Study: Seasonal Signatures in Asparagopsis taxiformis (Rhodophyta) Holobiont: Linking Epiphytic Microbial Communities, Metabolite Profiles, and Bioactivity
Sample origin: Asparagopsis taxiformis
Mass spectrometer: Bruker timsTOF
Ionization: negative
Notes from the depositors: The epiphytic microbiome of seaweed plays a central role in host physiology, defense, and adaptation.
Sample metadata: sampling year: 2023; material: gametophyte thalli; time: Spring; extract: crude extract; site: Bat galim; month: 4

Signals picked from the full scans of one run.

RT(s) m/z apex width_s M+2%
17 116.9508 1.1e3 13 -
18 388.8371 1.4e3 8 -
27 292.6918 2.3e3 15 -
31 302.9341 2.9e3 9 -
31 101.0246 2.4e3 11 -
33 224.9269 2.5e3 7 -
33 269.0140 2.3e3 7 -
33 136.9829 2.2e3 7 -
33 252.7377 1.9e3 13 -
34 134.9702 2.7e3 7 -
34 250.7397 2.4e3 13 -
34 354.8777 2.3e3 9 -
34 358.8714 2.0e3 8 -
36 259.0165 2.2e3 7 -
36 172.9944 2.0e3 9 -
36 312.8234 1.3e3 19 -
38 344.6744 2.3e3 10 -
38 101.0095 1.9e3 9 -
38 289.0086 1.2e3 9 -
40 340.6781 2.0e3 8 -
40 255.2336 1.6e3 11 -
43 173.0139 2.2e3 23 -
45 299.8761 2.0e3 39 -
45 213.8517 2.0e3 14 -
46 217.8473 1.9e3 11 -
47 271.8446 2.7e3 41 -
47 142.9487 2.1e3 23 -
49 261.8390 2.1e3 14 -
49 263.8357 2.0e3 15 -
50 254.8183 2.3e3 45 -
50 173.9442 1.8e3 11 -
50 122.9411 1.4e3 7 -
55 309.8240 2.3e3 17 -
58 132.9835 2.1e3 51 -
68 439.6483 1.4e3 21 -
70 563.5551 2.3e3 38 -
72 404.7259 1.4e3 21 -
72 144.9653 1.2e3 10 -
74 148.9622 1.7e3 17 -
75 440.6459 1.7e3 37 -
